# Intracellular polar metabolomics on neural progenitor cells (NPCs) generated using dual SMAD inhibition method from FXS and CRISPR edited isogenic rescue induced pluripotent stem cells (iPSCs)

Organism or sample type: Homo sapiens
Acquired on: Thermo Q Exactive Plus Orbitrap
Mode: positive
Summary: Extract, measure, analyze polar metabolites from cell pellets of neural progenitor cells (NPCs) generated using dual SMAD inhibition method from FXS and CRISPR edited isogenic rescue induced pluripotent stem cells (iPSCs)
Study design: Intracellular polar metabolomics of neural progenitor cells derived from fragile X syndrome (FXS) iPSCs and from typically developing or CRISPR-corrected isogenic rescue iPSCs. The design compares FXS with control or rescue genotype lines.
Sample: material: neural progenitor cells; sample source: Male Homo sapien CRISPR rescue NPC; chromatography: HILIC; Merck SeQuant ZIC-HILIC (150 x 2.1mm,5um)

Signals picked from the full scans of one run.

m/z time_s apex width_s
74.097 9 2.1e6 9
104.107 13 6.4e6 17
74.097 27 2.1e6 19
104.107 35 6.8e6 22
88.076 36 4.4e6 46
74.097 36 2.2e6 14
131.118 36 8.5e5 19
147.113 42 9.2e5 25
74.097 53 2.2e6 33
130.159 55 1.2e7 33
147.113 56 9.0e5 16
104.107 62 6.8e6 42
113.108 66 1.5e6 30
147.113 66 8.8e5 10
88.076 72 4.6e6 13
114.066 74 8.6e5 61
147.113 81 9.1e5 35
74.097 82 2.2e6 13
125.071 88 2.4e6 29
113.108 88 1.5e6 29
131.118 88 9.5e5 40
88.076 95 4.3e6 7
74.097 100 2.2e6 26
104.107 101 6.2e6 17
131.118 101 9.5e5 12
119.090 101 8.9e5 42
237.196 101 8.8e5 45
104.071 104 1.5e6 12
339.289 107 7.2e6 7
577.519 107 1.5e6 6
792.575 107 1.1e6 7
788.543 108 2.3e6 6
627.534 108 2.1e6 7
790.558 108 1.7e6 9
629.550 108 1.1e6 7
904.589 108 1.0e6 6
603.534 108 8.9e5 9
840.573 108 8.8e5 7
625.518 108 8.7e5 7
663.453 110 2.5e6 7
750.542 110 1.7e6 10
766.536 110 1.4e6 9
430.380 110 1.4e6 9
768.552 110 1.3e6 10
752.558 110 1.2e6 10
680.480 110 1.1e6 7
724.527 110 1.1e6 9
870.613 110 9.2e5 10
812.614 111 3.0e6 11
808.584 111 2.6e6 11
744.553 111 2.3e6 11
87.399 111 1.5e6 6
892.626 111 1.0e6 9
914.639 111 1.0e6 9
936.652 111 9.8e5 10
958.666 111 8.8e5 9
786.599 113 2.9e7 17
784.584 113 8.1e6 13
810.599 113 4.1e6 11
782.568 113 3.2e6 13
756.553 113 2.5e6 13
814.630 113 1.4e6 19
744.589 113 1.3e6 19
760.584 114 5.0e7 19
758.569 114 2.4e7 16
84.509 114 2.5e6 16
84.285 114 1.2e6 13
81.394 114 1.2e6 14
84.620 114 1.1e6 17
718.574 114 8.7e5 17
732.553 115 2.4e7 16
730.537 115 4.7e6 14
706.538 115 3.1e6 17
746.605 115 2.6e6 19
184.073 115 1.9e6 17
704.522 115 1.8e6 16
393.285 117 2.6e6 10
376.259 117 1.7e6 10
356.279 118 8.5e5 10
387.180 120 1.5e7 10
404.206 120 4.8e6 10
105.070 120 2.5e6 10
121.065 120 1.1e6 9
432.238 121 2.6e6 11
267.122 121 1.3e6 10
87.044 123 6.0e6 7
177.112 123 2.1e6 9
283.117 123 8.4e5 9
703.574 124 5.1e6 13
284.206 125 5.7e7 9
223.154 125 5.6e7 9
103.076 125 1.6e7 9
147.101 125 7.0e6 7
267.180 125 4.0e6 9
268.212 125 1.6e6 7
575.351 125 1.5e6 11
731.605 125 9.5e5 24
191.128 125 9.5e5 9
240.180 127 1.9e8 9
487.298 127 8.1e6 11
509.311 127 5.7e6 10
531.325 127 4.8e6 9
553.338 127 2.6e6 10
467.301 127 1.5e6 10
489.314 127 1.2e6 9
133.086 127 9.3e5 9
443.272 128 9.7e6 11
465.285 128 9.4e6 11
421.259 128 7.6e6 11
824.484 128 4.9e6 11
868.510 128 4.0e6 11
912.536 128 2.8e6 11
423.274 128 2.3e6 9
445.288 128 1.8e6 11
401.261 128 1.7e6 11
956.562 128 1.5e6 11
412.746 128 1.3e6 11
434.759 128 1.3e6 7
390.732 128 1.1e6 14
872.540 128 1.1e6 10
368.719 128 9.7e5 9
522.355 128 9.3e5 11
79.659 128 9.2e5 7
379.248 128 9.1e5 10
82.105 128 8.9e5 7
741.465 128 8.7e5 11
780.458 130 5.2e6 11
399.246 130 3.9e6 11
696.434 130 2.0e6 13
652.410 130 1.5e6 13
86.941 130 1.1e6 9
72.321 130 9.8e5 7
659.739 130 9.0e5 14
527.661 131 9.3e6 17
571.687 131 8.7e6 17
512.985 131 7.5e6 19
586.362 131 7.0e6 17
848.512 131 7.0e6 14
736.431 131 4.8e6 13
498.310 131 4.2e6 19
615.713 131 3.4e6 19
483.634 131 2.0e6 19
645.063 131 1.6e6 14
536.660 131 1.4e6 6
608.385 131 1.2e6 10
496.339 131 1.1e6 11
492.634 131 9.4e5 10
521.985 131 9.0e5 19
785.492 131 8.8e5 10
958.575 131 8.4e5 11
716.434 132 4.2e7 16
738.447 132 3.6e7 16
760.460 132 2.9e7 14
782.473 132 2.3e7 14
826.499 132 1.0e7 14
557.011 132 1.0e7 17
601.037 132 4.9e6 19
870.525 132 4.6e6 14
692.406 132 3.5e6 11
892.538 132 2.4e6 11
79.603 132 2.1e6 16
648.379 132 2.0e6 13
630.723 132 1.9e6 20
82.049 132 1.8e6 14
84.495 132 1.4e6 14
79.659 132 1.4e6 11
82.105 132 1.2e6 11
707.921 132 1.0e6 13
685.908 132 1.0e6 16
663.895 132 9.8e5 20
729.933 132 9.4e5 10
694.421 134 4.4e7 16
672.408 134 4.1e7 16
650.395 134 4.0e7 16
804.486 134 1.4e7 16
77.158 134 2.3e6 14
72.266 134 2.0e6 16
914.550 134 1.9e6 14
77.213 134 1.4e6 14
520.333 134 1.1e6 10
253.164 134 1.0e6 9
619.869 134 1.0e6 19
628.382 135 3.6e7 16
606.369 135 2.8e7 16
584.356 135 2.1e7 16
542.336 135 1.0e7 17
601.706 135 2.5e6 19
74.712 135 2.2e6 14
498.978 135 1.4e6 16
74.767 135 1.4e6 11
72.322 135 1.3e6 11
522.319 135 1.2e6 10
604.353 135 1.1e6 11
597.855 135 1.1e6 16
507.310 135 9.3e5 17
641.881 135 9.0e5 17
562.343 137 1.6e7 16
209.138 137 1.0e7 10
540.330 137 9.9e6 14
432.280 137 1.6e6 10
